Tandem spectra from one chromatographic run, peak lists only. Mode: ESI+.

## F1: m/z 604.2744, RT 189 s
n|peak_mz|Relative intensity
1|110.070|100
2|111.077|13
3|138.068|8
4|155.081|6
5|156.074|7
6|166.058|8
7|183.076|21
8|193.102|8
9|201.085|12
10|211.118|8
11|222.090|7
12|239.116|24
13|274.131|6
14|284.123|9
15|285.137|17
16|302.131|9
17|303.146|94
18|304.146|21
19|393.184|8
20|404.196|11
21|411.197|18
22|421.180|16
23|439.196|23
24|440.199|5
25|457.207|8
26|475.226|7
27|586.263|13
28|604.274|93

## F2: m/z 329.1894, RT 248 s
n|peak_mz|Relative intensity
1|99.081|8
2|105.034|5
3|110.070|37
4|122.072|5
5|132.079|5
6|137.045|100
7|138.046|5
8|143.073|5
9|151.114|5
10|156.075|12
11|174.090|6
12|216.102|17
13|260.212|17
14|261.217|7
15|262.167|5
16|270.179|5
17|288.202|5
18|306.224|5

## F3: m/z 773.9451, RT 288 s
n|peak_mz|Relative intensity
1|126.021|3
2|227.143|2
3|319.243|5
4|337.253|22
5|338.256|6
6|462.267|100
7|463.271|30
8|464.267|8
9|480.278|34
10|481.281|11
11|482.279|4
12|498.289|14
13|499.292|4
14|516.299|5

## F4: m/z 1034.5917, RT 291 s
n|peak_mz|Relative intensity
1|337.253|11
2|338.256|3
3|462.268|100
4|463.271|31
5|464.269|9
6|480.278|55
7|481.282|18
8|482.279|5
9|498.289|34
10|499.292|11
11|500.289|4
12|516.299|13
13|517.302|4
14|1031.591|9
15|1032.594|6

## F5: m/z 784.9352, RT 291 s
n|peak_mz|Relative intensity
1|126.020|3
2|148.003|5
3|208.062|4
4|227.140|3
5|319.241|4
6|337.252|24
7|338.256|8
8|395.254|7
9|413.267|10
10|414.268|4
11|462.267|100
12|463.270|34
13|464.268|11
14|480.278|30
15|481.281|9
16|482.276|3
17|484.249|9
18|498.290|17
19|499.294|4
20|502.261|15
21|503.262|5
22|516.296|5
23|520.270|30
24|521.276|9
25|522.266|3
26|538.281|81
27|539.287|26
28|540.288|8

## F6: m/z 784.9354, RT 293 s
n|peak_mz|Relative intensity
1|126.022|2
2|148.002|5
3|319.239|4
4|337.252|19
5|338.255|4
6|395.256|10
7|413.269|10
8|414.274|2
9|462.267|100
10|463.271|25
11|464.275|9
12|480.278|29
13|481.282|9
14|482.279|2
15|484.246|8
16|485.257|2
17|498.287|13
18|499.297|4
19|502.255|16
20|503.263|6
21|516.301|3
22|520.271|37
23|521.278|10
24|538.281|79
25|539.284|22
26|540.284|5
27|554.247|3

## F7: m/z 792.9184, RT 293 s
n|peak_mz|Relative intensity
1|148.005|3
2|208.062|3
3|227.145|2
4|319.241|6
5|337.250|20
6|338.251|4
7|413.269|4
8|462.268|100
9|463.272|25
10|464.268|8
11|480.278|22
12|481.281|7
13|484.252|3
14|485.245|2
15|498.292|8
16|500.217|21
17|501.221|8
18|502.258|8
19|518.226|8
20|519.229|3
21|520.270|11
22|521.269|2
23|536.230|3
24|538.280|27
25|539.291|12
26|554.249|11
27|555.252|4
28|560.262|6

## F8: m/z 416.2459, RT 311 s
n|peak_mz|Relative intensity
1|132.011|43
2|134.009|7
3|135.077|6
4|135.114|5
5|198.147|11
6|256.106|6
7|256.138|19
8|259.103|13
9|269.104|6
10|284.134|13
11|287.117|9
12|302.142|100
13|303.146|28
14|304.151|14
15|351.186|6
16|369.202|19
17|387.203|8
18|414.286|7
19|416.242|7

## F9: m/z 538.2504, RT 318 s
n|peak_mz|Relative intensity
1|253.192|1
2|403.322|1
3|459.303|2
4|461.327|3
5|502.234|3
6|503.234|1
7|520.240|13
8|521.243|6
9|522.234|1
10|536.239|4
11|538.252|100

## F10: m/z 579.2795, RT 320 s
n|peak_mz|Relative intensity
1|148.004|11
2|270.083|2
3|520.242|10
4|521.248|3
5|522.289|2
6|524.278|6
7|538.252|39
8|539.250|9
9|540.252|7
10|542.294|4
11|554.252|2
12|556.150|2
13|556.260|100
14|557.265|33
15|558.262|11
16|559.267|2
17|560.289|2
18|574.273|10
19|575.274|4
20|577.284|4
21|579.282|3

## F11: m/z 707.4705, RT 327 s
n|peak_mz|Relative intensity
1|173.133|2
2|183.117|2
3|201.129|4
4|219.140|5
5|283.203|2
6|301.215|6
7|319.227|3
8|353.229|82
9|354.233|19
10|355.237|3
11|375.215|33
12|376.217|11
13|377.230|100
14|378.234|19
15|379.237|2

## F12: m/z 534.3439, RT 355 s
n|peak_mz|Relative intensity
1|145.103|4
2|147.114|6
3|159.116|7
4|161.135|4
5|175.145|4
6|184.066|4
7|199.152|7
8|213.161|4
9|231.175|4
10|255.208|6
11|273.221|4
12|275.239|5
13|365.319|12
14|366.323|5
15|369.208|4
16|383.330|70
17|384.331|21
18|385.338|4
19|401.341|100
20|402.342|29
21|441.334|8
22|454.396|10
23|459.344|70
24|463.285|37
25|464.288|13
26|465.284|5
27|481.294|16
28|482.302|7

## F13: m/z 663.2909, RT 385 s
n|peak_mz|Relative intensity
1|95.084|3
2|98.984|2
3|109.100|2
4|123.115|2
5|155.009|22
6|173.018|2
7|229.046|9
8|234.975|5
9|247.058|5
10|263.238|3
11|291.002|3
12|309.013|3
13|337.273|100
14|338.276|26
15|339.281|4
16|473.267|3
17|622.030|20

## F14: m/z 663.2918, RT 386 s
n|peak_mz|Relative intensity
1|98.985|3
2|109.101|2
3|155.010|22
4|211.035|2
5|229.044|7
6|234.980|3
7|290.997|2
8|309.010|3
9|337.274|100
10|338.278|24
11|339.278|4
12|369.186|4
13|401.059|3
14|622.030|16

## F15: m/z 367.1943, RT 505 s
n|peak_mz|Relative intensity
1|141.021|5
2|227.059|6
3|249.081|5
4|255.095|4
5|277.107|5
6|367.195|100

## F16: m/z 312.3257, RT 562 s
n|peak_mz|Relative intensity
1|88.076|11
2|312.325|100

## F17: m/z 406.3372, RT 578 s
n|peak_mz|Relative intensity
1|86.096|5
2|125.001|14
3|184.031|3
4|184.073|100
5|185.076|4
6|186.077|3
7|262.251|14
8|264.267|24
9|265.266|5

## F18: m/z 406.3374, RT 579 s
n|peak_mz|Relative intensity
1|86.097|4
2|98.984|3
3|125.000|10
4|184.073|100
5|185.076|7
6|262.250|10
7|263.253|3
8|264.268|24
9|265.270|6

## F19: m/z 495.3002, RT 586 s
n|peak_mz|Relative intensity
1|184.077|1
2|242.284|2
3|270.314|1
4|495.299|100

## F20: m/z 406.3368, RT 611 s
n|peak_mz|Relative intensity
1|86.096|4
2|125.001|11
3|184.072|100
4|185.076|5
5|262.252|16
6|263.256|4
7|264.269|39
8|265.274|7

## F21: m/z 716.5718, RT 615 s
n|peak_mz|Relative intensity
1|125.000|3
2|184.072|100
3|185.078|3
4|196.205|3
5|208.205|12
6|226.215|2
7|252.268|6
8|264.267|29
9|265.272|6
10|272.258|2
11|282.278|5
12|506.492|6
13|507.496|3
14|518.492|15
15|519.497|6
16|520.508|3
17|536.508|8
18|537.500|3
19|698.555|4
20|699.566|2

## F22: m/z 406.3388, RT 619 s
n|peak_mz|Relative intensity
1|125.000|13
2|184.073|100
3|185.076|5
4|262.248|9
5|264.267|30
6|265.271|5

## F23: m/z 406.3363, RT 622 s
n|peak_mz|Relative intensity
1|125.000|12
2|184.073|100
3|185.081|8
4|262.250|10
5|263.260|5
6|264.267|40

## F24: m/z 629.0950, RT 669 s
n|peak_mz|Relative intensity
1|447.297|5
2|585.537|6
3|629.094|100

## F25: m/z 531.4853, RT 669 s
n|peak_mz|Relative intensity
1|531.387|11
2|531.486|100

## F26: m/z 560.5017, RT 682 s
n|peak_mz|Relative intensity
1|559.518|17
2|560.422|4
3|560.501|100

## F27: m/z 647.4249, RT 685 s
n|peak_mz|Relative intensity
1|186.122|9
2|264.268|23
3|563.366|9
4|632.413|10
5|647.422|100

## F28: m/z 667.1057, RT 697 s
n|peak_mz|Relative intensity
1|452.284|9
2|652.097|7
3|667.102|100

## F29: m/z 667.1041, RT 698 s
n|peak_mz|Relative intensity
1|380.749|7
2|394.236|8
3|447.299|7
4|622.040|6
5|651.772|6
6|667.105|100

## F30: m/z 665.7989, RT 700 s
n|peak_mz|Relative intensity
1|496.327|100

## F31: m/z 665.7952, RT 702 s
n|peak_mz|Relative intensity
1|389.242|78
2|438.794|100
3|496.339|96
4|652.101|85

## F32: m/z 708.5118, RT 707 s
n|peak_mz|Relative intensity
1|439.199|9
2|440.208|3
3|495.267|69
4|496.270|23
5|497.279|2
6|551.328|92
7|552.334|33
8|553.338|8
9|607.389|97
10|608.396|44
11|609.403|10
12|663.454|100
13|664.458|48
14|665.459|12
15|705.795|4
16|708.509|5

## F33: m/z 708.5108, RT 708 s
n|peak_mz|Relative intensity
1|439.203|17
2|440.202|5
3|495.264|91
4|496.269|29
5|497.271|6
6|551.330|88
7|552.335|36
8|553.334|8
9|607.392|100
10|608.398|36
11|609.399|10
12|663.457|85
13|664.457|46
14|665.436|4
15|665.471|10
16|706.473|6

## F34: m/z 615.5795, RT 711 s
n|peak_mz|Relative intensity
1|615.583|100

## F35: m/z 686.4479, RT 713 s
n|peak_mz|Relative intensity
1|417.247|4
2|452.288|7
3|452.803|4
4|475.286|6
5|670.774|6
6|671.122|6
7|671.452|5
8|671.785|5
9|683.442|5
10|686.450|100

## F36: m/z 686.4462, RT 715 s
n|peak_mz|Relative intensity
1|422.265|5
2|533.328|4
3|568.367|4
4|591.376|4
5|683.440|4
6|686.448|100

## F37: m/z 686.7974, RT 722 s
n|peak_mz|Relative intensity
1|380.246|5
2|409.264|5
3|643.238|7
4|686.798|100

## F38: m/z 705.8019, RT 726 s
n|peak_mz|Relative intensity
1|394.244|4
2|481.305|6
3|510.328|5
4|641.510|4
5|649.406|4
6|690.472|4
7|690.801|6
8|702.667|12
9|703.686|7
10|705.798|100

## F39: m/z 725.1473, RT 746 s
n|peak_mz|Relative intensity
1|475.290|6
2|685.445|12
3|709.803|6
4|725.145|100

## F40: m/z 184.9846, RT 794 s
n|peak_mz|Relative intensity
1|55.938|3
2|56.946|6
3|57.938|8
4|74.953|2
5|90.949|2
6|97.969|42
7|98.970|4
8|102.955|4
9|113.963|46
10|114.948|3
11|114.967|5
12|115.978|8
13|116.972|100
14|117.978|26
15|118.943|16
16|118.967|26
17|119.975|5
18|126.967|17
19|127.975|3
20|128.940|3
21|128.962|5
22|131.974|30
23|132.975|2
24|134.980|2
25|136.954|14
26|141.958|5
27|154.963|2
28|159.970|4

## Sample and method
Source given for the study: food metagenome
Mass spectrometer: maXis
Sample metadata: extract: ethanol; material: food and beverage; method: C18 RP-UHPLC, Bruker maXis Impact Q-TOF, positive mode LC-MS/MS
Project: Global Foodomics dataset 3500
Tags: food
